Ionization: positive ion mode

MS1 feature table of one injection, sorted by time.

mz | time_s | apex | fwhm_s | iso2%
149.962 | 613 | 1.6e1 | 2 | -
154.985 | 614 | 2.2e1 | 5 | -
115.966 | 614 | 1.4e1 | 3 | -
100.004 | 615 | 6.4e0 | 6 | -
110.959 | 616 | 4.1e0 | 4 | -
185.987 | 616 | 5.4e0 | 5 | -
113.966 | 617 | 4.7e1 | 32 | -
139.991 | 617 | 3.1e1 | 9 | -
142.990 | 617 | 1.2e1 | 9 | -
100.506 | 617 | 2.9e1 | 5 | -
112.516 | 617 | 1.8e1 | 8 | -
153.981 | 617 | 9.2e0 | 5 | -
128.961 | 618 | 2.8e1 | 5 | -
102.015 | 618 | 1.4e1 | 5 | -
100.009 | 618 | 1.2e1 | 4 | -
101.506 | 618 | 6.1e0 | 5 | -
130.970 | 618 | 7.8e1 | 23 | -
304.903 | 618 | 5.1e0 | 6 | -
158.003 | 619 | 3.1e1 | 9 | -
147.958 | 619 | 7.4e0 | 5 | -
110.523 | 620 | 7.1e0 | 5 | -
204.964 | 621 | 6.1e0 | 5 | -
100.014 | 621 | 6.1e0 | 4 | -
425.251 | 621 | 5.7e0 | 4 | -
126.969 | 622 | 8.6e0 | 7 | -
518.387 | 623 | 6.1e0 | 4 | -
213.884 | 623 | 3.0e0 | 5 | -
139.988 | 624 | 2.9e1 | 7 | -
154.994 | 624 | 2.9e1 | 4 | -
188.969 | 624 | 6.1e0 | 4 | -
101.081 | 625 | 1.3e1 | 6 | -
110.021 | 625 | 6.4e1 | 14 | -
126.978 | 625 | 5.1e0 | 4 | -
111.522 | 626 | 3.0e1 | 4 | -
109.522 | 626 | 5.1e0 | 5 | -
353.257 | 627 | 1.9e1 | 3 | -
113.010 | 627 | 1.6e1 | 5 | -
274.876 | 627 | 1.2e1 | 4 | -
111.654 | 627 | 3.0e0 | 4 | -
141.962 | 628 | 6.1e1 | 5 | -
699.336 | 628 | 2.0e1 | 3 | -
100.505 | 628 | 2.8e1 | 5 | -
154.991 | 628 | 2.8e1 | 6 | -
139.023 | 628 | 1.6e1 | 3 | -
124.966 | 629 | 7.1e0 | 3 | -
111.980 | 629 | 1.9e1 | 6 | -
160.954 | 630 | 4.1e0 | 3 | -
140.990 | 631 | 1.7e1 | 3 | -
112.958 | 631 | 9.1e0 | 3 | -
110.017 | 631 | 6.3e1 | 4 | -
148.976 | 631 | 8.1e0 | 5 | -
125.962 | 631 | 5.1e0 | 3 | -
111.651 | 633 | 3.0e0 | 4 | -
101.072 | 634 | 1.8e1 | 6 | -
185.987 | 635 | 7.1e0 | 6 | -
175.031 | 635 | 4.1e0 | 5 | -
110.022 | 636 | 6.0e1 | 4 | -
112.963 | 636 | 1.1e1 | 3 | -
112.518 | 636 | 2.2e1 | 8 | -
159.970 | 636 | 1.9e1 | 3 | -
154.994 | 637 | 3.2e1 | 6 | -
139.024 | 637 | 1.6e1 | 4 | -
186.956 | 638 | 8.1e1 | 4 | -
142.976 | 638 | 1.5e1 | 6 | -
102.029 | 638 | 1.5e1 | 4 | -
100.012 | 638 | 1.1e1 | 7 | -
128.954 | 638 | 3.1e1 | 5 | -
140.953 | 638 | 8.1e0 | 3 | -
113.020 | 639 | 2.2e1 | 6 | -
102.045 | 639 | 6.2e0 | 4 | -
141.955 | 640 | 4.8e1 | 8 | -
141.979 | 640 | 4.0e1 | 4 | -
140.987 | 640 | 1.3e1 | 6 | -
112.104 | 640 | 5.1e0 | 6 | -
165.984 | 640 | 9.1e0 | 5 | -
138.974 | 641 | 3.0e0 | 5 | -
115.966 | 642 | 1.6e1 | 5 | -
236.933 | 644 | 1.1e1 | 4 | -
254.942 | 644 | 4.1e0 | 3 | -
286.895 | 644 | 9.9e0 | 5 | -
151.976 | 644 | 5.1e0 | 5 | -
117.945 | 645 | 4.1e0 | 5 | -
141.964 | 646 | 5.8e1 | 7 | -
101.503 | 646 | 3.6e0 | 6 | -
111.521 | 647 | 4.7e1 | 24 | -
182.983 | 647 | 4.0e1 | 6 | -
109.530 | 647 | 6.4e0 | 2 | -
101.038 | 647 | 4.6e0 | 4 | -
113.961 | 648 | 3.4e1 | 6 | -
113.967 | 648 | 3.9e1 | 7 | -
113.021 | 649 | 2.1e1 | 3 | -
139.026 | 649 | 1.7e1 | 4 | -
102.006 | 650 | 1.0e1 | 5 | -
188.976 | 650 | 8.1e0 | 5 | -
171.997 | 650 | 2.1e1 | 3 | -
140.990 | 650 | 1.5e1 | 5 | -
306.905 | 650 | 6.5e0 | 3 | -
259.912 | 650 | 4.1e0 | 4 | -
139.992 | 651 | 2.9e1 | 5 | -
113.018 | 652 | 2.5e1 | 4 | -
131.971 | 652 | 6.1e0 | 4 | -
143.959 | 652 | 3.0e1 | 11 | -
141.959 | 653 | 5.6e1 | 6 | -
241.881 | 653 | 3.6e1 | 6 | -
128.957 | 653 | 2.9e1 | 5 | -
110.526 | 653 | 1.0e1 | 8 | -
236.944 | 653 | 8.3e0 | 4 | -
101.012 | 653 | 6.3e0 | 5 | -
107.074 | 654 | 5.1e0 | 3 | -
109.018 | 654 | 4.3e0 | 6 | -
115.966 | 655 | 1.1e1 | 6 | -
154.991 | 655 | 2.8e1 | 7 | -
159.950 | 656 | 9.7e0 | 4 | -
200.991 | 656 | 1.5e1 | 4 | -
420.820 | 656 | 4.1e0 | 5 | -
110.020 | 657 | 7.0e1 | 33 | -
169.981 | 657 | 1.5e1 | 4 | -
111.522 | 658 | 4.5e1 | 11 | -
242.873 | 658 | 8.1e0 | 6 | -
153.982 | 659 | 1.6e1 | 9 | -
172.981 | 659 | 1.4e1 | 6 | -
117.972 | 659 | 4.1e0 | 4 | -
128.954 | 659 | 2.8e1 | 4 | -
113.018 | 659 | 2.3e1 | 2 | -
140.957 | 659 | 1.3e1 | 5 | -
113.968 | 660 | 4.5e1 | 10 | -
196.002 | 660 | 7.1e0 | 4 | -
101.041 | 660 | 6.1e0 | 4 | -
147.940 | 660 | 4.7e0 | 4 | -
146.975 | 660 | 4.1e0 | 7 | -
130.970 | 661 | 5.4e1 | 16 | -
170.972 | 661 | 6.1e0 | 7 | -
153.023 | 661 | 4.1e0 | 4 | -
158.001 | 662 | 2.9e1 | 9 | -
171.988 | 662 | 1.9e1 | 5 | -
236.933 | 662 | 1.1e1 | 4 | -
119.056 | 662 | 7.1e0 | 6 | -
100.508 | 663 | 3.5e1 | 16 | -
115.969 | 663 | 1.5e1 | 7 | -
149.960 | 663 | 1.3e1 | 8 | -
102.023 | 664 | 9.1e0 | 6 | -
159.960 | 664 | 1.5e1 | 4 | -
147.972 | 664 | 1.3e1 | 5 | -
125.966 | 664 | 5.1e0 | 3 | -
114.014 | 665 | 1.1e1 | 5 | -
113.014 | 666 | 2.3e1 | 5 | -
101.070 | 666 | 1.9e1 | 5 | -
125.991 | 666 | 9.5e0 | 4 | -
137.977 | 666 | 4.9e0 | 8 | -
145.952 | 666 | 2.4e1 | 4 | -
478.274 | 667 | 1.3e1 | 9 | -
101.512 | 667 | 7.1e0 | 4 | -
172.986 | 668 | 1.8e1 | 5 | -
109.519 | 668 | 6.0e0 | 3 | -
143.957 | 669 | 2.8e1 | 6 | -
147.963 | 669 | 1.5e1 | 5 | -
142.961 | 669 | 5.1e0 | 4 | -
141.961 | 669 | 7.5e1 | 8 | -
176.983 | 669 | 1.2e1 | 3 | -
101.014 | 670 | 5.1e0 | 4 | -
188.988 | 671 | 5.6e0 | 4 | -
112.527 | 672 | 1.3e1 | 6 | -
112.964 | 672 | 8.5e0 | 4 | -
176.969 | 672 | 7.1e0 | 6 | -
158.006 | 672 | 2.1e1 | 5 | -
370.838 | 672 | 4.1e0 | 4 | -
114.013 | 673 | 6.7e0 | 6 | -
110.017 | 675 | 5.3e1 | 7 | -
115.966 | 675 | 1.4e1 | 5 | -
171.990 | 675 | 1.2e1 | 4 | -
114.980 | 675 | 6.1e0 | 6 | -
112.521 | 675 | 3.0e1 | 3 | -
113.979 | 675 | 2.0e1 | 5 | -
158.000 | 678 | 1.8e1 | 6 | -
172.983 | 678 | 1.6e1 | 5 | -
129.050 | 679 | 5.8e0 | 6 | -
125.994 | 679 | 4.6e0 | 4 | -
100.510 | 680 | 4.0e1 | 17 | -
112.085 | 680 | 6.1e0 | 4 | -
141.966 | 680 | 8.6e1 | 7 | -
111.522 | 681 | 5.1e1 | 14 | -
113.970 | 681 | 3.4e1 | 4 | -
100.011 | 681 | 1.3e1 | 4 | -
113.513 | 681 | 4.1e0 | 6 | -
101.508 | 681 | 7.1e0 | 16 | -
165.982 | 682 | 1.5e1 | 6 | -
196.006 | 682 | 1.0e1 | 4 | -
125.977 | 682 | 7.1e0 | 4 | -
101.079 | 683 | 1.6e1 | 4 | -
140.994 | 683 | 2.8e1 | 5 | -
245.876 | 683 | 5.1e0 | 4 | -
100.006 | 684 | 1.1e1 | 5 | -
137.978 | 684 | 1.1e1 | 6 | -
159.964 | 685 | 2.1e1 | 5 | -
179.983 | 685 | 3.0e0 | 6 | -
184.987 | 686 | 8.6e1 | 4 | -
139.016 | 686 | 1.2e1 | 4 | -
146.976 | 686 | 7.2e0 | 5 | -
100.513 | 686 | 4.3e1 | 6 | -
103.956 | 687 | 3.0e0 | 4 | -
